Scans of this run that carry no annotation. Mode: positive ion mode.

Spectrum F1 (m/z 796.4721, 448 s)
87.0445 [5%] | 89.0602 [14%] | 91.0578 [4%] | 103.0757 [100%] | 104.0790 [5%] | 115.0755 [5%] | 117.0912 [5%] | 133.0859 [8%] | 147.0471 [9%] | 147.1015 [30%] | 159.1014 [5%] | 191.0730 [5%] | 207.0864 [4%] | 221.0838 [5%] | 239.0946 [36%] | 240.0952 [8%] | 796.4713 [10%]

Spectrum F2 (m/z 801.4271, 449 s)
87.0445 [1%] | 91.0587 [1%] | 95.0165 [1%] | 103.0756 [10%] | 104.0790 [1%] | 133.0858 [1%] | 147.0491 [1%] | 147.1014 [3%] | 155.0703 [1%] | 281.2472 [1%] | 359.0288 [1%] | 801.4264 [100%]

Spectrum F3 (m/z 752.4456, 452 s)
87.0445 [4%] | 89.0602 [12%] | 91.0578 [4%] | 103.0757 [100%] | 104.0789 [5%] | 115.0755 [4%] | 133.0859 [6%] | 147.0471 [10%] | 147.1014 [31%] | 159.1013 [4%] | 191.0730 [5%] | 207.0864 [5%] | 221.0838 [6%] | 239.0946 [36%] | 240.0954 [8%] | 752.4451 [11%]

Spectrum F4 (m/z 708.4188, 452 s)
89.0602 [10%] | 91.0578 [5%] | 103.0756 [100%] | 104.0789 [5%] | 115.0755 [4%] | 133.0859 [6%] | 147.0470 [10%] | 147.1014 [25%] | 191.0731 [5%] | 207.0865 [5%] | 221.0838 [5%] | 239.0946 [31%] | 240.0953 [7%] | 251.1125 [5%] | 708.4194 [8%]

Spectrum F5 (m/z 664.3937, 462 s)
89.0602 [9%] | 103.0757 [100%] | 104.0790 [5%] | 133.0859 [5%] | 147.0471 [11%] | 147.1014 [24%] | 181.0709 [4%] | 191.0730 [4%] | 207.0866 [6%] | 239.0946 [27%] | 240.0952 [6%] | 251.1124 [5%] | 299.0613 [7%] | 300.0618 [6%] | 664.3930 [8%]

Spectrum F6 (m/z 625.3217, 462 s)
87.0445 [1%] | 89.0601 [3%] | 91.0578 [2%] | 95.0163 [2%] | 103.0756 [17%] | 104.0790 [1%] | 133.0859 [2%] | 145.0677 [1%] | 147.0471 [3%] | 147.1014 [4%] | 191.0732 [1%] | 225.0426 [2%] | 285.0092 [1%] | 359.0278 [2%] | 625.3221 [100%]

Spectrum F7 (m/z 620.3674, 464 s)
89.0602 [6%] | 103.0757 [100%] | 104.0789 [5%] | 115.0755 [4%] | 147.0471 [11%] | 147.1015 [30%] | 159.1016 [4%] | 181.0710 [5%] | 207.0865 [9%] | 221.0840 [4%] | 239.0946 [25%] | 240.0957 [5%] | 251.1126 [10%] | 263.1120 [4%] | 620.3669 [9%]

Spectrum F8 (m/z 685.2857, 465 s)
87.0447 [1%] | 89.0610 [3%] | 91.0579 [1%] | 95.0163 [1%] | 103.0757 [15%] | 104.0791 [1%] | 117.0924 [1%] | 133.0859 [1%] | 147.0471 [2%] | 147.1034 [3%] | 225.0429 [1%] | 301.0589 [2%] | 302.0594 [3%] | 303.0568 [4%] | 304.0643 [1%] | 685.2874 [100%]

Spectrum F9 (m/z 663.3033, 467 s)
89.0602 [14%] | 91.0579 [5%] | 103.0757 [78%] | 133.0859 [9%] | 147.0471 [7%] | 147.1015 [20%] | 221.0837 [5%] | 239.0946 [34%] | 281.0500 [6%] | 283.0292 [6%] | 299.0613 [100%] | 300.0619 [30%] | 301.0593 [11%]

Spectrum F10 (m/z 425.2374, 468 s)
103.0757 [100%] | 104.0802 [6%] | 147.1015 [14%] | 163.0603 [7%] | 167.0553 [8%] | 181.0709 [25%] | 207.0866 [13%]

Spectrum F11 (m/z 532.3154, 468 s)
103.0757 [100%] | 104.0790 [6%] | 147.1015 [31%] | 181.0709 [12%] | 207.0866 [21%] | 239.0947 [18%] | 251.1126 [7%]

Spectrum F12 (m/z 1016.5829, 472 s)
103.0757 [100%] | 104.0790 [5%] | 147.0471 [5%] | 147.1014 [28%] | 181.0708 [7%] | 207.0865 [10%] | 225.0425 [8%] | 251.1125 [7%]

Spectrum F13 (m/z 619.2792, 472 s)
89.0602 [14%] | 91.0578 [7%] | 103.0757 [67%] | 133.0859 [8%] | 147.0470 [6%] | 147.1014 [17%] | 221.0839 [6%] | 239.0946 [38%] | 281.0500 [6%] | 283.0289 [7%] | 299.0613 [100%] | 300.0619 [31%] | 301.0592 [11%]

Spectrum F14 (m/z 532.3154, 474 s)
89.0602 [8%] | 103.0757 [100%] | 104.0790 [5%] | 133.0860 [5%] | 147.1015 [33%] | 181.0709 [10%] | 207.0865 [21%] | 239.0947 [16%] | 251.1125 [7%] | 309.2783 [9%]

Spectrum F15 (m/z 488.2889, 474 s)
103.0757 [100%] | 104.0790 [6%] | 147.1014 [25%] | 181.0709 [9%] | 207.0865 [8%] | 239.0946 [12%] | 251.1125 [15%]

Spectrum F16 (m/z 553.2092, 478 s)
87.0455 [1%] | 89.0602 [6%] | 91.0578 [5%] | 95.0163 [4%] | 103.0757 [16%] | 104.0792 [1%] | 121.0329 [1%] | 133.0858 [3%] | 145.0679 [2%] | 147.0471 [4%] | 147.1014 [3%] | 165.0579 [1%] | 177.1124 [1%] | 189.0966 [1%] | 191.0732 [1%] | 195.0509 [1%] | 285.0090 [3%] | 286.0092 [1%] | 299.0617 [1%] | 301.0650 [1%] | 302.0596 [1%] | 303.0628 [1%] | 309.2785 [5%] | 359.0349 [3%] | 360.0286 [1%] | 361.0263 [1%] | 371.0657 [1%] | 553.2103 [100%]

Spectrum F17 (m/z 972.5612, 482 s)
89.0602 [4%] | 91.0588 [5%] | 103.0757 [100%] | 104.0790 [5%] | 147.0471 [5%] | 147.1015 [26%] | 207.0865 [5%] | 225.0426 [13%] | 311.0977 [10%]

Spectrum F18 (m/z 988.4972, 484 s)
89.0611 [7%] | 91.0578 [12%] | 95.0163 [5%] | 103.0757 [100%] | 104.0791 [5%] | 107.0525 [10%] | 133.0680 [5%] | 133.0877 [4%] | 147.0471 [6%] | 147.1015 [22%] | 285.0094 [5%] | 359.0277 [10%] | 371.0644 [49%] | 372.0648 [18%] | 373.0624 [5%] | 383.0729 [5%]

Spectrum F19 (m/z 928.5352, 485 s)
89.0611 [4%] | 91.0578 [4%] | 103.0757 [100%] | 104.0790 [6%] | 147.0471 [4%] | 147.1014 [24%] | 181.0710 [4%] | 207.0865 [5%] | 225.0426 [11%] | 311.0979 [7%]

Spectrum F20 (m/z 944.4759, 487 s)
89.0611 [6%] | 91.0578 [14%] | 103.0756 [100%] | 104.0789 [5%] | 107.0537 [11%] | 133.0680 [5%] | 133.0875 [5%] | 147.0470 [5%] | 147.1013 [22%] | 270.3151 [7%] | 285.0090 [6%] | 359.0277 [9%] | 371.0642 [52%] | 372.0647 [17%] | 373.0615 [5%] | 383.0650 [5%]

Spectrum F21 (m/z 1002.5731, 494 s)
87.0455 [7%] | 89.0611 [20%] | 91.0588 [7%] | 95.0164 [5%] | 103.0757 [100%] | 104.0791 [5%] | 115.0770 [6%] | 117.0926 [6%] | 133.0860 [11%] | 147.0472 [9%] | 147.1015 [29%] | 159.1015 [5%] | 193.1001 [4%] | 225.0427 [36%] | 226.0471 [7%] | 227.0253 [6%] | 309.2786 [9%] | 313.1131 [5%] | 1002.5737 [7%]

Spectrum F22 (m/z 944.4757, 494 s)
89.0602 [6%] | 91.0578 [12%] | 95.0163 [5%] | 103.0757 [100%] | 104.0790 [6%] | 107.0525 [8%] | 133.0876 [4%] | 147.0491 [5%] | 147.1014 [23%] | 270.3151 [13%] | 285.0095 [6%] | 359.0276 [8%] | 371.0644 [51%] | 372.0653 [16%] | 373.0628 [5%]

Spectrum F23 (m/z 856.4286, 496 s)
89.0602 [10%] | 91.0579 [9%] | 95.0164 [6%] | 103.0757 [100%] | 104.0790 [4%] | 107.0526 [8%] | 133.0681 [4%] | 133.0859 [6%] | 147.0491 [5%] | 147.1015 [21%] | 285.0095 [5%] | 359.0277 [6%] | 371.0643 [34%] | 372.0651 [13%] | 373.0631 [4%] | 457.3416 [5%]

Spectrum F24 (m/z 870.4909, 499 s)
87.0445 [5%] | 89.0601 [11%] | 91.0578 [6%] | 95.0163 [4%] | 103.0757 [100%] | 104.0790 [5%] | 115.0754 [4%] | 117.0911 [4%] | 133.0858 [7%] | 147.0470 [9%] | 147.1014 [25%] | 225.0426 [31%] | 226.0430 [6%] | 227.0219 [5%] | 870.4901 [5%]

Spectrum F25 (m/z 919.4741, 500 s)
87.0446 [2%] | 89.0602 [4%] | 91.0580 [1%] | 95.0173 [2%] | 103.0757 [31%] | 104.0802 [2%] | 133.0858 [2%] | 147.0471 [2%] | 147.1014 [6%] | 919.4717 [100%]

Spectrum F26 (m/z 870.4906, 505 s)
87.0445 [5%] | 89.0601 [13%] | 91.0577 [8%] | 103.0756 [100%] | 104.0789 [5%] | 115.0755 [4%] | 117.0911 [5%] | 133.0859 [7%] | 147.0470 [9%] | 147.1014 [28%] | 159.1014 [4%] | 225.0425 [32%] | 226.0429 [6%] | 227.0218 [4%] | 870.4900 [7%]

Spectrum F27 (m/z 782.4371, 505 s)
89.0601 [9%] | 91.0578 [6%] | 103.0756 [100%] | 104.0790 [5%] | 115.0755 [4%] | 133.0858 [5%] | 147.0471 [9%] | 147.1014 [24%] | 191.0732 [4%] | 225.0426 [27%] | 226.0429 [5%] | 237.0787 [5%] | 782.4375 [6%]

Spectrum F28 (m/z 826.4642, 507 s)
87.0445 [5%] | 89.0601 [10%] | 91.0578 [6%] | 103.0756 [100%] | 104.0789 [5%] | 115.0755 [4%] | 117.0911 [4%] | 133.0858 [6%] | 147.0470 [10%] | 147.1013 [31%] | 159.1014 [4%] | 191.0731 [5%] | 225.0425 [31%] | 226.0431 [5%] | 227.0220 [4%] | 237.0784 [5%] | 826.4634 [8%]

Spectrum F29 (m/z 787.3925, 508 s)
87.0445 [1%] | 89.0602 [2%] | 91.0578 [1%] | 95.0163 [1%] | 103.0756 [18%] | 104.0790 [1%] | 133.0857 [1%] | 147.0471 [1%] | 147.1014 [4%] | 225.0419 [1%] | 787.3931 [100%]

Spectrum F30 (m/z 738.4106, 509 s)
89.0601 [6%] | 91.0578 [5%] | 103.0756 [100%] | 104.0789 [5%] | 133.0859 [4%] | 147.0471 [10%] | 147.1014 [26%] | 191.0731 [5%] | 225.0426 [27%] | 226.0429 [5%] | 237.0787 [7%] | 738.4104 [7%]

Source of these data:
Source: Homo sapiens
Instrument: Q Exactive
Preparation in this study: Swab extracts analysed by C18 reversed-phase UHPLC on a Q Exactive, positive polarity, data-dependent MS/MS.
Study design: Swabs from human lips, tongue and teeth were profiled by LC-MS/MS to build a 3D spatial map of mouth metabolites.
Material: mouth swab
Method: C18 RP-UHPLC, Q Exactive, positive mode
Project: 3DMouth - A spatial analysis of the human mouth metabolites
